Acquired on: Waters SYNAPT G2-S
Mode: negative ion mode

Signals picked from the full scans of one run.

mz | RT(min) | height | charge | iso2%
754.657 | 14.47 | 2.8e3 | 1 | -
744.629 | 14.47 | 1.3e3 | 1 | 37
610.560 | 14.47 | 1.3e3 | 1 | 20
698.629 | 14.47 | 7.5e2 | - | -
822.644 | 14.47 | 6.0e2 | - | -
787.611 | 14.47 | 3.1e2 | - | -
425.258 | 14.47 | 2.9e2 | - | -
258.050 | 14.47 | 2.8e2 | - | -
287.186 | 14.47 | 2.8e2 | - | -
728.639 | 14.54 | 2.1e3 | 1 | -
765.623 | 14.54 | 1.3e3 | 1 | -
718.612 | 14.54 | 9.8e2 | - | -
796.628 | 14.54 | 9.7e2 | - | -
691.537 | 14.54 | 9.2e2 | 1 | -
696.614 | 14.54 | 7.4e2 | - | -
666.606 | 14.54 | 7.3e2 | - | -
705.546 | 14.54 | 6.6e2 | 1 | -
599.529 | 14.54 | 6.3e2 | - | -
720.608 | 14.54 | 4.3e2 | - | -
686.590 | 14.54 | 3.6e2 | - | -
656.579 | 14.54 | 3.4e2 | - | -
790.617 | 14.54 | 3.2e2 | - | -
942.645 | 14.54 | 3.1e2 | - | -
771.649 | 14.54 | 2.9e2 | - | -
341.195 | 14.59 | 5.6e2 | - | -
601.528 | 14.59 | 3.9e2 | - | -
879.672 | 14.59 | 3.2e2 | - | -
293.141 | 14.59 | 3.0e2 | - | -
333.207 | 14.59 | 2.9e2 | - | -
609.558 | 14.65 | 2.9e3 | 1 | -
395.389 | 14.65 | 5.2e2 | - | -
756.662 | 14.65 | 3.4e2 | - | -
475.175 | 14.65 | 2.8e2 | - | -
668.620 | 14.70 | 1.2e3 | 1 | -
840.568 | 14.70 | 4.0e2 | - | -
382.178 | 14.70 | 3.2e2 | - | -
311.222 | 14.70 | 3.1e2 | - | -
712.646 | 14.75 | 1.9e3 | - | -
768.673 | 14.75 | 1.4e3 | 1 | -
758.646 | 14.75 | 6.1e2 | 1 | -
836.657 | 14.75 | 3.3e2 | - | -
795.592 | 14.75 | 3.1e2 | 1 | -
710.631 | 14.80 | 2.6e3 | 1 | -
742.656 | 14.80 | 1.5e3 | 1 | -
680.620 | 14.80 | 9.7e2 | 1 | -
700.606 | 14.80 | 9.2e2 | 1 | 74
732.627 | 14.80 | 6.1e2 | 1 | -
810.643 | 14.80 | 5.0e2 | - | -
1063.650 | 14.80 | 4.7e2 | 1 | -
664.625 | 14.80 | 4.6e2 | - | -
267.150 | 14.80 | 3.8e2 | - | -
699.632 | 14.80 | 3.8e2 | - | -
1064.650 | 14.80 | 3.6e2 | - | -
670.596 | 14.80 | 2.9e2 | - | -
731.526 | 14.85 | 9.0e3 | 1 | 13
752.611 | 14.85 | 4.4e2 | - | -
841.570 | 14.85 | 3.2e2 | - | -
779.635 | 14.90 | 4.6e2 | - | -
704.606 | 14.90 | 3.1e2 | - | -
782.690 | 14.95 | 1.7e3 | - | -
763.577 | 14.95 | 1.4e3 | - | -
682.635 | 14.95 | 1.2e3 | 1 | -
772.659 | 14.95 | 9.2e2 | 1 | -
713.649 | 14.95 | 8.7e2 | - | -
173.031 | 14.95 | 3.2e2 | - | -
322.214 | 14.95 | 3.1e2 | - | -
760.636 | 14.95 | 2.9e2 | - | -
694.637 | 15.03 | 1.9e3 | 1 | -
724.647 | 15.03 | 1.4e3 | 1 | -
726.661 | 15.03 | 1.1e3 | - | -
684.613 | 15.03 | 6.8e2 | 1 | -
772.667 | 15.03 | 4.1e2 | - | -
703.617 | 15.03 | 3.0e2 | - | -
686.599 | 15.03 | 2.9e2 | - | -
756.672 | 15.08 | 2.7e3 | 1 | -
782.686 | 15.08 | 1.1e3 | - | -
777.604 | 15.08 | 8.1e2 | 1 | -
747.640 | 15.08 | 5.8e2 | - | -
748.641 | 15.08 | 4.6e2 | - | -
780.641 | 15.08 | 4.6e2 | - | -
313.166 | 15.08 | 4.6e2 | - | -
760.623 | 15.08 | 2.9e2 | - | -
208.987 | 15.13 | 2.9e2 | - | -
686.619 | 15.18 | 3.8e2 | - | -
740.677 | 15.23 | 2.6e3 | 1 | -
696.650 | 15.23 | 1.8e3 | 1 | -
730.645 | 15.23 | 7.3e2 | 1 | -
767.697 | 15.23 | 7.2e2 | - | -
796.704 | 15.23 | 6.8e2 | - | -
779.643 | 15.23 | 6.2e2 | - | -
223.134 | 15.23 | 3.6e2 | - | -
239.066 | 15.23 | 3.3e2 | - | -
387.114 | 15.23 | 3.0e2 | - | -
738.662 | 15.28 | 2.6e3 | 1 | -
770.688 | 15.28 | 1.7e3 | 1 | -
708.651 | 15.28 | 1.0e3 | 1 | -
764.580 | 15.28 | 8.9e2 | - | -
760.656 | 15.28 | 7.7e2 | 1 | -
692.657 | 15.28 | 5.3e2 | - | -
716.632 | 15.28 | 3.8e2 | - | -
